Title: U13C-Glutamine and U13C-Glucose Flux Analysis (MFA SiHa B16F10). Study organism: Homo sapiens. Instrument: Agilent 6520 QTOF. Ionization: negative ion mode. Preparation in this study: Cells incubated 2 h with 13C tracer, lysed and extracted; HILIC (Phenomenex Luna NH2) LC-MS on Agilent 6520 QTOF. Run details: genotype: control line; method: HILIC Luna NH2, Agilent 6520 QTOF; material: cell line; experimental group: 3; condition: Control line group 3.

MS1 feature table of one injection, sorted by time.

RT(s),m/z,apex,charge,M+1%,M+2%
1324,350.860,2.2e3,-,-,-
1324,176.977,1.4e3,-,-,-
1325,561.821,1.5e3,-,-,-
1325,373.862,1.1e3,-,-,-
1326,134.972,1.6e3,-,-,-
1326,177.038,1.2e3,-,-,-
1326,538.804,1.1e3,-,-,-
1327,198.955,1.5e3,-,-,-
1327,674.793,9.9e2,-,-,-
1328,422.863,1.4e3,-,-,-
1328,416.270,1.3e3,-,-,-
1330,176.979,1.5e3,-,-,-
1330,312.983,1.5e3,-,-,-
1330,983.008,1.4e3,-,-,-
1330,438.880,1.0e3,-,-,-
1331,176.928,3.0e3,-,-,-
1331,492.802,1.4e3,-,-,-
1332,253.021,2.0e3,-,-,-
1332,340.899,1.3e3,-,-,-
1332,255.233,1.1e3,-,-,-
1333,195.911,2.5e3,-,-,-
1333,595.804,1.6e3,-,-,-
1333,330.903,1.6e3,-,-,-
1333,340.896,1.5e3,-,-,-
1334,314.882,1.9e3,-,-,-
1334,516.852,1.3e3,-,-,-
1334,216.917,1.1e3,-,-,-
1336,212.913,1.7e3,-,-,-
1336,422.860,1.3e3,-,-,-
1336,150.940,1.3e3,-,-,-
1336,491.802,1.2e3,-,-,-
1337,356.994,1.9e3,-,-,-
1337,264.008,1.4e3,-,-,-
1337,193.056,1.1e3,-,-,-
1337,432.267,1.1e3,-,-,-
1338,417.870,1.1e3,-,-,-
1338,698.771,1.0e3,-,-,-
1339,195.909,2.3e3,-,-,-
1339,614.784,1.0e3,-,-,-
1342,400.862,1.8e3,-,-,-
1343,332.882,1.5e3,-,-,-
1343,452.832,1.1e3,-,-,-
1344,597.823,1.7e3,-,-,-
1344,177.040,1.4e3,-,-,-
1345,212.913,2.3e3,-,-,-
1345,254.958,2.1e3,-,-,-
1345,561.827,1.3e3,-,-,-
1345,296.880,1.1e3,-,-,-
1345,313.900,1.0e3,-,-,-
1346,582.809,1.0e3,-,-,-
1347,193.055,1.2e3,-,-,-
1347,545.846,1.1e3,-,-,-
1348,376.854,1.4e3,-,-,-
1348,484.879,1.3e3,-,-,-
1349,270.932,1.7e3,-,-,-
1349,516.824,1.5e3,-,-,-
1350,358.880,2.3e3,-,-,-
1350,698.772,1.0e3,-,-,-
1351,348.859,1.3e3,-,-,-
1351,674.795,1.1e3,-,-,-
1353,174.058,2.0e3,-,-,-
1353,408.824,1.1e3,-,-,-
1353,491.798,9.9e2,-,-,-
1354,373.867,9.8e2,-,-,-
1355,659.790,1.1e3,-,-,-
1356,350.859,2.1e3,-,-,-
1357,382.903,1.3e3,-,-,-
1358,624.818,1.6e3,-,-,-
1358,422.862,1.6e3,-,-,-
1358,725.792,1.3e3,-,-,-
1358,392.847,1.1e3,-,-,-
1359,330.899,1.6e3,-,-,-
1359,447.275,1.1e3,-,-,-
1359,285.095,1.1e3,-,-,-
1360,314.882,2.3e3,-,-,-
1360,177.035,1.3e3,-,-,-
1360,778.775,1.2e3,-,-,-
1363,681.793,3.1e3,-,-,-
1363,561.820,1.6e3,-,-,-
1363,597.826,1.5e3,-,-,-
1363,562.837,1.5e3,-,-,-
1363,443.869,1.3e3,-,-,-
1363,417.871,1.1e3,-,-,-
1363,805.771,1.1e3,-,-,-
1363,492.800,1.1e3,-,-,-
1363,272.091,1.0e3,-,-,-
1365,544.846,2.4e3,-,-,-
1365,598.820,1.3e3,-,-,-
1366,603.815,1.6e3,-,-,-
1367,374.857,2.2e3,-,-,-
1367,253.021,2.2e3,-,-,-
1367,330.848,1.9e3,-,-,-
1367,559.809,1.6e3,-,-,-
1368,605.812,1.2e3,-,-,-
1368,582.811,1.1e3,-,-,-
1369,376.855,1.2e3,-,-,-
1370,317.892,2.0e3,-,-,-
1370,168.963,1.5e3,-,-,-
1370,176.981,1.2e3,-,-,-
1371,551.810,1.1e3,-,-,-
1372,233.044,1.5e3,-,-,-
1372,332.887,1.5e3,-,-,-
1372,373.864,1.0e3,-,-,-
1373,543.848,1.8e3,-,-,-
1373,198.956,1.6e3,-,-,-
1373,803.771,1.2e3,-,-,-
1374,150.939,1.3e3,-,-,-
1374,698.768,1.1e3,-,-,-
1375,195.906,2.0e3,-,-,-
1375,562.842,1.7e3,-,-,-
1375,452.824,1.6e3,-,-,-
1375,208.071,1.2e3,-,-,-
1375,285.096,1.1e3,-,-,-
1375,195.030,1.1e3,-,-,-
1375,741.760,1.0e3,-,-,-
1376,392.851,1.3e3,-,-,-
1376,196.994,1.1e3,-,-,-
1377,176.895,2.0e3,-,-,-
1377,176.978,1.3e3,-,-,-
1377,443.874,1.3e3,-,-,-
1378,198.953,1.6e3,-,-,-
1378,664.781,1.2e3,-,-,-
1378,865.739,1.1e3,-,-,-
1378,503.837,1.1e3,-,-,-
1378,361.899,1.0e3,-,-,-
1378,293.045,9.8e2,-,-,-
1379,837.749,1.4e3,-,-,-
1379,685.786,1.1e3,-,-,-
1380,260.919,3.4e3,-,-,-
1380,408.823,1.2e3,-,-,-
1380,620.814,1.1e3,-,-,-
1381,285.045,1.5e3,-,-,-
1382,623.822,2.4e3,-,-,-
1382,701.799,2.1e3,-,-,-
1382,561.819,1.7e3,-,-,-
1382,491.804,1.2e3,-,-,-
1385,276.927,1.6e3,-,-,-
1385,593.780,9.9e2,-,-,-
1387,195.907,1.9e3,-,-,-
1387,459.830,1.6e3,-,-,-
1387,350.912,1.3e3,-,-,-
1388,376.858,1.1e3,3,39,-
1389,355.855,9.9e2,-,-,-
1389,265.002,9.8e2,-,-,-
1390,516.822,1.3e3,-,-,-
1391,983.003,1.3e3,-,-,-
1391,1041.042,1.3e3,-,-,-
1391,198.957,1.2e3,-,-,-
1391,212.913,1.2e3,-,-,-
1392,192.070,1.0e3,-,-,-
1393,264.007,1.2e3,-,-,-
1393,659.789,1.1e3,-,-,-
1394,330.900,1.6e3,-,-,-
1394,735.770,1.3e3,-,-,-
1394,708.780,1.2e3,-,-,-
1394,698.765,1.0e3,-,-,-
1395,621.825,2.8e3,-,-,-
1395,314.883,2.2e3,-,-,-
1395,176.981,1.4e3,-,-,-
1396,198.953,1.7e3,-,-,-
1397,195.911,1.5e3,-,-,-
1397,270.932,1.2e3,-,-,-
1398,484.879,1.4e3,-,-,-
1398,177.039,1.1e3,-,-,-
1398,727.790,1.1e3,-,-,-
1398,698.774,1.1e3,-,-,-
1399,684.788,2.1e3,-,-,-
1399,340.895,1.7e3,-,-,-
1399,175.957,1.5e3,-,-,-
1399,212.914,1.2e3,-,-,-
1399,350.905,1.1e3,-,-,-
1400,408.828,1.1e3,-,-,-
1401,285.048,1.9e3,-,-,-
1401,559.808,1.7e3,-,-,-
1401,208.934,1.2e3,-,-,-
1401,503.841,1.0e3,-,-,-
1402,254.956,1.8e3,-,-,-
1402,516.826,1.7e3,-,-,-
1402,376.856,1.2e3,-,-,-
1402,630.788,1.2e3,-,-,-
1403,358.880,2.4e3,-,-,-
1403,233.043,1.6e3,-,-,-
1403,157.946,1.0e3,-,-,-
1404,702.798,1.6e3,1,42,-
1404,562.837,1.5e3,-,-,-
1404,492.804,1.2e3,-,-,-
1405,545.847,1.1e3,-,-,-
1406,275.106,1.3e3,-,-,-
1406,741.760,1.1e3,-,-,-
1407,560.807,3.5e3,-,-,-
1407,598.824,1.6e3,-,-,-
1407,648.810,1.1e3,-,-,-
1407,680.795,1.1e3,-,-,-
1408,330.848,1.8e3,-,-,-
1408,674.799,1.4e3,-,-,-
1408,265.005,1.1e3,-,-,-
1409,374.853,2.1e3,-,-,-
1409,664.779,1.1e3,-,-,-
1409,659.796,1.0e3,-,-,-
1410,717.763,1.0e3,-,-,-
1411,438.883,1.3e3,-,-,-
1411,443.869,1.2e3,-,-,-
1412,683.789,2.7e3,-,-,-
1412,422.862,1.5e3,-,-,-
1412,208.936,1.2e3,-,-,-
1412,866.738,9.8e2,-,-,-
1413,604.812,2.1e3,-,-,-
1413,195.032,1.2e3,-,-,-
1413,392.856,1.2e3,-,-,-
1413,372.962,1.0e3,-,-,-
1414,763.765,1.0e3,-,-,-
1414,264.011,9.8e2,-,-,-
1415,521.847,1.9e3,-,-,-
1415,624.819,1.6e3,-,-,-
1415,176.980,1.6e3,-,-,-
1415,551.817,1.4e3,-,-,-
1416,700.798,3.3e3,-,-,-
1416,804.769,1.5e3,-,-,-
1416,198.956,1.5e3,-,-,-
1416,285.096,1.2e3,-,-,-
1416,196.996,1.1e3,-,-,-
1416,522.842,1.1e3,-,-,-
1417,356.995,1.9e3,-,-,-
1417,561.828,1.6e3,-,-,-
1417,664.782,1.3e3,-,-,-
1417,296.880,1.2e3,-,-,-
1418,379.909,3.0e3,-,-,-
1418,803.772,1.4e3,-,-,-
1418,956.973,1.0e3,-,-,-
1419,120.038,1.1e3,-,-,-
1420,317.892,2.3e3,-,-,-
1420,362.896,1.7e3,-,-,-
1420,545.848,1.1e3,-,-,-
1421,381.905,2.1e3,-,-,-
1421,742.757,1.6e3,-,-,-
1421,177.040,1.2e3,-,-,-
1422,340.894,1.7e3,-,-,-
1422,392.849,1.4e3,-,-,-
1422,562.829,1.2e3,-,-,-
1422,417.871,1.2e3,-,-,-
1423,382.903,1.5e3,-,-,-
1423,882.749,1.1e3,-,-,-
1423,286.911,1.0e3,-,-,-
1423,605.814,1.0e3,-,-,-
1424,400.861,1.8e3,-,-,-
1424,212.914,1.3e3,-,-,-
1425,350.861,1.7e3,-,-,-
1425,175.956,1.2e3,-,-,-
1426,562.843,1.6e3,-,-,-
1426,674.792,1.3e3,-,-,-
1427,759.769,2.4e3,-,-,-
1427,785.765,1.0e3,-,-,-
1428,392.855,1.4e3,-,-,-
1429,726.790,1.6e3,-,-,-
1430,254.954,1.5e3,-,-,-
1430,348.860,1.4e3,-,-,-
1430,603.814,1.3e3,-,-,-
1431,196.907,3.4e3,-,-,-
1431,198.954,1.6e3,-,-,-
1432,275.883,2.2e3,-,-,-
1432,561.819,1.7e3,-,-,-
1432,582.812,1.3e3,-,-,-
1433,374.853,2.3e3,-,-,-
1433,431.834,1.9e3,-,-,-
1433,195.906,1.6e3,-,-,-
1434,699.797,2.3e3,-,-,-
1434,330.997,1.2e3,-,-,-
1435,253.020,2.0e3,-,-,-
1435,408.833,1.3e3,-,-,-
1435,175.959,1.1e3,-,-,-
1435,235.920,9.9e2,-,-,-
1436,176.928,2.8e3,-,-,-
1436,330.899,1.5e3,-,-,-
1437,176.978,1.5e3,-,-,-
1437,330.846,1.4e3,-,-,-
1438,330.900,1.4e3,-,-,-
1438,576.821,1.4e3,-,-,-
1438,193.055,1.2e3,-,-,-
1439,641.784,1.1e3,-,-,-
1440,157.946,9.8e2,-,-,-
1441,708.776,1.4e3,-,-,-
1441,296.883,1.2e3,-,-,-
1442,434.973,1.4e3,-,-,-
1442,175.956,1.3e3,-,-,-
1442,698.761,1.2e3,-,-,-
1442,598.816,1.1e3,-,-,-
1443,195.904,1.4e3,-,-,-
1443,373.863,1.2e3,-,-,-
1443,177.039,1.1e3,-,-,-
1443,605.813,1.0e3,-,-,-
1443,252.922,9.8e2,-,-,-
1445,168.964,1.8e3,-,-,-
1445,762.765,1.8e3,-,-,-
1446,864.740,1.8e3,-,-,-
1446,562.829,1.4e3,1,49,-
1447,332.885,2.1e3,-,-,-
1448,491.802,1.5e3,-,-,-
1448,350.910,1.5e3,-,-,-
1448,863.742,1.3e3,-,-,-
1449,330.850,2.1e3,-,-,-
1449,438.880,1.4e3,-,-,-
1449,307.079,1.3e3,-,-,-
1450,134.973,1.2e3,-,-,-
1451,604.812,2.0e3,-,-,-
1451,330.999,1.2e3,-,-,-
1451,545.846,1.1e3,-,-,-
1452,254.953,1.5e3,-,-,-
1453,639.783,3.2e3,-,-,-
1453,196.994,1.2e3,-,-,-
1453,434.971,1.1e3,-,-,-
1453,522.841,1.0e3,-,-,-
1454,598.825,1.3e3,-,-,-
1454,285.099,1.3e3,-,-,-
1455,195.910,1.6e3,-,-,-
1456,502.837,3.2e3,-,-,-
1456,452.823,1.6e3,-,-,-
1457,865.741,1.5e3,-,-,-
1457,787.763,1.0e3,-,-,-
1458,743.758,1.3e3,1,60,-
1458,345.014,1.2e3,-,-,-
1458,498.847,1.1e3,-,-,-
1459,777.771,1.0e3,-,-,-
1460,212.915,1.2e3,-,-,-
1461,350.860,1.6e3,-,-,-
1461,804.776,1.2e3,-,-,-
1461,443.870,1.1e3,-,-,-
1461,313.900,1.0e3,-,-,-
1462,270.932,1.1e3,-,-,-
1462,313.896,9.8e2,-,-,-
1463,561.824,1.5e3,-,-,-
1463,150.938,1.2e3,-,-,-
1463,235.923,1.1e3,-,-,-
1463,265.007,1.0e3,-,-,-
1463,555.816,1.0e3,-,-,-
1465,812.749,1.0e3,-,-,-
1466,837.746,1.2e3,-,-,-
1467,376.856,1.1e3,-,-,-
1468,198.954,1.4e3,-,-,-
1469,348.859,1.2e3,-,-,-
1469,195.935,1.0e3,-,-,-
1470,312.986,1.9e3,-,-,-
1470,561.817,1.5e3,-,-,-
1470,434.834,1.0e3,-,-,-
1471,350.906,1.5e3,-,-,-
1471,382.903,1.2e3,-,-,-
1472,408.834,1.0e3,-,-,-
1473,598.826,1.4e3,-,-,-
1473,286.911,1.2e3,-,-,-
1473,685.786,1.1e3,-,-,-
1473,460.829,9.9e2,-,-,-
1474,516.823,2.0e3,-,-,-
1474,195.032,1.4e3,-,-,-
1474,212.913,1.1e3,-,-,-
1475,452.827,1.6e3,-,-,-
1475,320.887,1.6e3,-,-,-
1475,235.922,1.3e3,-,-,-
1476,716.760,1.8e3,-,-,-
1476,459.830,1.5e3,-,-,-
1476,196.993,1.1e3,-,-,-
1477,260.919,3.3e3,-,-,-
1477,340.892,2.0e3,-,-,-
1477,438.882,1.3e3,-,-,-
1478,285.097,1.4e3,-,-,-
1478,778.774,1.3e3,-,-,-
1478,659.790,1.1e3,-,-,-
1479,562.824,1.3e3,-,-,-
1480,276.881,2.5e3,-,-,-
1480,452.821,1.8e3,-,-,-
1480,296.880,1.3e3,-,-,-
1480,256.875,1.0e3,-,-,-
1480,137.042,1.0e3,-,-,-
1480,198.905,9.8e2,-,-,-
1482,408.825,1.2e3,-,-,-
1482,177.038,1.1e3,-,-,-
1483,254.954,1.6e3,-,-,-
1484,400.862,2.0e3,-,-,-
1484,168.964,1.8e3,-,-,-
1484,330.898,1.4e3,-,-,-
1484,865.739,1.1e3,-,-,-
1485,314.880,3.0e3,-,-,-
1488,699.793,2.2e3,-,-,-
1488,285.047,2.1e3,-,-,-
1488,882.747,1.1e3,-,-,-
1489,561.816,1.6e3,-,-,-
1489,837.745,1.2e3,-,-,-
1489,216.916,1.1e3,-,-,-
1489,556.804,1.0e3,-,-,-
1489,690.764,1.0e3,-,-,-
1490,340.896,1.8e3,-,-,-
1491,332.882,2.2e3,-,-,-
1491,198.953,1.4e3,-,-,-
1491,208.071,1.2e3,-,-,-
1492,637.786,2.7e3,-,-,-
1492,512.791,9.9e2,-,-,-
1493,603.814,1.1e3,-,-,-
1495,804.774,1.4e3,-,-,-
1495,176.981,1.2e3,-,-,-
1495,376.848,1.2e3,-,-,-
1495,787.758,1.0e3,-,-,-
1496,674.796,1.4e3,-,-,-
